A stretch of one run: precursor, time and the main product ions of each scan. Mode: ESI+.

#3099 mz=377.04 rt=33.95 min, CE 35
{"ions": [[307.99, 294], [308.99, 999]]}

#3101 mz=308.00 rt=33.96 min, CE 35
{"ions": [[175.02, 85], [180.14, 31], [202.02, 303], [208.11, 80], [209.16, 100], [237.94, 29], [244.08, 866], [245.04, 136], [265.94, 532], [280.02, 999]]}

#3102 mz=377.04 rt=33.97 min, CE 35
{"ions": [[308.00, 305], [309.00, 999]]}

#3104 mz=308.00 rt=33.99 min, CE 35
{"ions": [[175.02, 80], [180.17, 34], [201.98, 289], [208.07, 75], [209.15, 88], [238.04, 32], [244.06, 902], [245.14, 125], [265.94, 514], [280.00, 999]]}

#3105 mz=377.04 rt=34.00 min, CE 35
{"ions": [[307.99, 300], [308.99, 999]]}

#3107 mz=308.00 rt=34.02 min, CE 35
{"ions": [[174.99, 85], [179.99, 36], [202.00, 299], [208.07, 77], [209.19, 89], [238.05, 31], [244.07, 871], [245.13, 128], [265.94, 516], [279.99, 999]]}

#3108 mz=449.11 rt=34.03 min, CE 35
{"ions": [[287.08, 999]]}

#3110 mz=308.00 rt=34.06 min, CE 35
{"ions": [[174.98, 96], [180.11, 34], [201.99, 276], [208.08, 75], [209.17, 79], [238.04, 26], [244.04, 857], [245.04, 118], [265.95, 516], [280.01, 999]]}

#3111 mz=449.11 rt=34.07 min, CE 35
{"ions": [[287.10, 999]]}

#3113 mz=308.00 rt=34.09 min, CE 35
{"ions": [[175.11, 98], [180.16, 33], [202.03, 281], [208.08, 78], [209.11, 87], [238.03, 29], [244.06, 894], [245.05, 129], [265.97, 529], [279.99, 999]]}

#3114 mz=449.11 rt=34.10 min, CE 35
{"ions": [[287.09, 999]]}

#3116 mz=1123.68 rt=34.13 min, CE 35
{"ions": [[863.47, 29], [994.59, 74], [1037.60, 38], [1065.63, 999], [1066.63, 30], [1095.60, 38], [1105.64, 247]]}

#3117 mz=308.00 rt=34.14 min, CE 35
{"ions": [[174.98, 80], [180.08, 32], [201.97, 278], [208.08, 73], [209.11, 103], [238.00, 33], [244.07, 864], [245.06, 130], [265.92, 530], [280.01, 999]]}

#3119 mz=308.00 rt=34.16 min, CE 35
{"ions": [[175.00, 92], [180.10, 39], [202.07, 293], [208.07, 70], [209.16, 95], [238.05, 28], [244.04, 898], [245.05, 123], [266.01, 519], [279.99, 999]]}

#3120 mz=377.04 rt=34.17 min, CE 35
{"ions": [[307.95, 298], [308.96, 999]]}

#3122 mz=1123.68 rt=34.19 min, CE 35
{"ions": [[994.60, 71], [1037.57, 38], [1065.63, 999], [1066.67, 32], [1095.63, 37], [1105.67, 240]]}

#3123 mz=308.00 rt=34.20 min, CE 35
{"ions": [[174.98, 91], [180.18, 37], [201.99, 285], [208.11, 75], [209.08, 102], [238.06, 31], [244.08, 865], [245.06, 124], [265.97, 513], [280.04, 999]]}

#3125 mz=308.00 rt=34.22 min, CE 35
{"ions": [[175.00, 80], [180.08, 30], [202.09, 287], [208.13, 70], [209.14, 90], [216.10, 26], [244.06, 851], [245.05, 130], [265.93, 544], [280.03, 999]]}

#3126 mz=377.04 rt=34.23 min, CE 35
{"ions": [[307.98, 300], [309.05, 999]]}

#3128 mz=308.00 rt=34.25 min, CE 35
{"ions": [[175.02, 86], [180.13, 33], [201.97, 323], [208.12, 76], [209.19, 86], [216.10, 28], [244.07, 874], [245.08, 140], [265.93, 521], [279.99, 999]]}

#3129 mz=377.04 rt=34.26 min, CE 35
{"ions": [[307.97, 299], [308.97, 999]]}

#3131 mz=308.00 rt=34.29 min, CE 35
{"ions": [[175.10, 95], [180.13, 34], [201.99, 282], [208.07, 78], [209.10, 98], [238.07, 29], [244.04, 927], [245.10, 131], [265.92, 537], [280.03, 999]]}

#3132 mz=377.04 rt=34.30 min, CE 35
{"ions": [[307.98, 294], [308.96, 999]]}

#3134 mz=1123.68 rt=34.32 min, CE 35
{"ions": [[863.45, 23], [994.57, 73], [1037.62, 44], [1065.59, 999], [1066.72, 39], [1095.67, 32], [1105.66, 235]]}

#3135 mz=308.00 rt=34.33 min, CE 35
{"ions": [[174.98, 79], [180.20, 30], [201.99, 289], [208.08, 67], [209.17, 95], [238.08, 28], [244.09, 869], [245.12, 122], [265.95, 502], [280.04, 999]]}

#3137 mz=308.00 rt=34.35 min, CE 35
{"ions": [[175.05, 92], [180.08, 30], [201.99, 306], [208.06, 79], [209.07, 93], [238.02, 35], [244.06, 937], [245.13, 145], [265.96, 544], [280.00, 999]]}

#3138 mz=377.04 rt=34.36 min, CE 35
{"ions": [[308.03, 348], [308.99, 999]]}

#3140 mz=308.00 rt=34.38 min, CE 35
{"ions": [[175.06, 88], [180.07, 33], [202.01, 277], [208.10, 77], [209.11, 97], [238.06, 28], [244.04, 896], [245.06, 130], [265.96, 546], [280.00, 999]]}

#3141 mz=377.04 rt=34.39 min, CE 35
{"ions": [[308.11, 355], [309.03, 999]]}

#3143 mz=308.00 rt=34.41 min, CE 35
{"ions": [[175.07, 82], [180.03, 30], [202.07, 296], [208.10, 83], [209.08, 88], [238.05, 24], [244.06, 908], [245.12, 121], [265.94, 572], [279.98, 999]]}

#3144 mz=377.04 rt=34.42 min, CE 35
{"ions": [[307.99, 309], [308.95, 999]]}

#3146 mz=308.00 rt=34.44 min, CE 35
{"ions": [[175.06, 84], [179.93, 35], [202.00, 301], [208.06, 78], [209.10, 101], [223.02, 30], [244.04, 900], [245.15, 136], [265.94, 543], [280.01, 999]]}

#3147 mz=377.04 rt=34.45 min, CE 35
{"ions": [[307.98, 326], [308.97, 999]]}

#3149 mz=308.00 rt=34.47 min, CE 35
{"ions": [[175.02, 85], [180.07, 37], [202.01, 301], [208.11, 80], [209.10, 82], [238.05, 28], [244.06, 903], [245.14, 121], [265.95, 546], [280.00, 999]]}

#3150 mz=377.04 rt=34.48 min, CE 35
{"ions": [[307.96, 317], [308.97, 999]]}

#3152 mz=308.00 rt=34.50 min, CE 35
{"ions": [[175.06, 84], [180.02, 33], [202.01, 279], [208.08, 71], [209.09, 102], [216.08, 30], [244.03, 849], [245.03, 124], [265.98, 511], [280.01, 999]]}

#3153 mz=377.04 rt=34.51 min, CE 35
{"ions": [[308.01, 355], [308.99, 999]]}

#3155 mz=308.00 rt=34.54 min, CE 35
{"ions": [[175.07, 80], [180.12, 37], [202.00, 262], [208.05, 72], [209.14, 80], [238.01, 34], [244.06, 871], [245.03, 117], [265.95, 508], [280.06, 999]]}

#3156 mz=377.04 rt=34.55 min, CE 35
{"ions": [[308.00, 319], [308.97, 999]]}

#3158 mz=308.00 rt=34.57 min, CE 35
{"ions": [[175.01, 86], [180.16, 38], [201.99, 295], [208.12, 77], [209.17, 84], [215.98, 29], [244.06, 887], [245.16, 131], [265.95, 531], [280.01, 999]]}

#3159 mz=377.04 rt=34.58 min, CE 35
{"ions": [[308.00, 300], [308.99, 999]]}

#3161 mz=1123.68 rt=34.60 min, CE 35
{"ions": [[863.42, 30], [994.57, 76], [1037.60, 42], [1065.62, 999], [1066.63, 47], [1095.63, 34], [1105.66, 261]]}

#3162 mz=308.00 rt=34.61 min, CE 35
{"ions": [[174.95, 91], [180.06, 35], [202.06, 284], [208.10, 76], [209.10, 101], [238.08, 32], [244.07, 909], [245.05, 125], [265.92, 557], [279.99, 999]]}

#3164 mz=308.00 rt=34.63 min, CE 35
{"ions": [[174.99, 87], [180.15, 38], [202.03, 272], [208.10, 73], [209.10, 92], [238.09, 34], [244.06, 881], [245.03, 122], [265.93, 522], [280.02, 999]]}

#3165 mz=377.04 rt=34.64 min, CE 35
{"ions": [[307.99, 288], [308.98, 999]]}

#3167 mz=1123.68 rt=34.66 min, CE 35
{"ions": [[863.52, 20], [994.59, 70], [1037.58, 40], [1065.66, 999], [1066.69, 42], [1095.63, 35], [1105.65, 247]]}

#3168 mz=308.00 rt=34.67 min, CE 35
{"ions": [[175.02, 87], [180.16, 35], [202.07, 280], [208.10, 68], [209.16, 94], [238.03, 36], [244.07, 925], [245.08, 127], [265.93, 495], [280.01, 999]]}

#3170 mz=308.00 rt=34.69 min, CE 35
{"ions": [[175.01, 83], [180.03, 36], [202.02, 291], [208.10, 74], [209.11, 93], [238.01, 32], [244.05, 896], [245.08, 132], [265.95, 525], [279.99, 999]]}

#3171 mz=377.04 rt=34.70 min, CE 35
{"ions": [[307.99, 315], [308.97, 999]]}

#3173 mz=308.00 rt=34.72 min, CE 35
{"ions": [[175.02, 82], [180.16, 34], [202.00, 279], [208.06, 75], [209.15, 85], [238.06, 25], [244.05, 898], [245.06, 129], [265.94, 545], [280.01, 999]]}

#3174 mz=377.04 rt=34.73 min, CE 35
{"ions": [[307.99, 310], [308.98, 999]]}

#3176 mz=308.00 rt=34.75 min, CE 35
{"ions": [[175.09, 82], [180.14, 35], [201.98, 286], [208.07, 76], [209.16, 92], [238.04, 31], [244.05, 879], [245.05, 122], [265.94, 550], [280.02, 999]]}

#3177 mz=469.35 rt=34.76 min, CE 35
{"ions": [[307.23, 188], [333.21, 473], [335.13, 999], [336.10, 163], [400.97, 345], [423.02, 193], [451.12, 568], [453.36, 196], [454.20, 190], [459.95, 279]]}

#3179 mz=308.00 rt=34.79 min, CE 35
{"ions": [[174.96, 91], [180.02, 33], [202.00, 299], [208.11, 72], [209.17, 97], [238.00, 30], [244.03, 879], [245.12, 120], [265.95, 523], [280.00, 999]]}

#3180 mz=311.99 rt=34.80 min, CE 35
{"ions": [[177.06, 53], [203.98, 187], [206.01, 82], [210.10, 51], [211.15, 61], [246.03, 574], [247.11, 124], [248.06, 281], [269.91, 485], [283.93, 999]]}

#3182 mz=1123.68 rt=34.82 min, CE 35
{"ions": [[994.59, 70], [1037.62, 44], [1065.58, 999], [1066.59, 34], [1095.66, 33], [1105.64, 242]]}

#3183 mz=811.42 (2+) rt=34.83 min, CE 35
{"ions": [[666.11, 121], [680.10, 437], [680.97, 86], [722.68, 129], [736.67, 999], [737.51, 155], [788.17, 170], [793.24, 63], [1164.56, 140], [1165.57, 123]]}

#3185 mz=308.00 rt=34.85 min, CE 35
{"ions": [[174.99, 85], [180.09, 37], [202.00, 277], [208.14, 77], [209.19, 91], [237.95, 37], [244.04, 877], [245.16, 133], [265.97, 520], [279.99, 999]]}

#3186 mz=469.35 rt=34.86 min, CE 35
{"ions": [[307.25, 316], [333.11, 999], [336.58, 370], [400.87, 360], [422.98, 771], [444.87, 733], [451.18, 772], [453.49, 311], [454.30, 319], [460.29, 552]]}

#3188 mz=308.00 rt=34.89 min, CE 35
{"ions": [[174.99, 82], [180.08, 32], [202.03, 278], [208.07, 75], [209.11, 96], [237.99, 29], [244.04, 873], [245.05, 111], [265.97, 494], [280.02, 999]]}

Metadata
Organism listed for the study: Hevea brasiliensis
Acquired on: LTQ-FT (Thermo Fisher Scientific)
This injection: organism: Hevea brasiliensis; tissue: leaf; isolate: KDRI2022_MSR1_SSP002
Study: Hevea brasiliensis leaf metabolite analysis
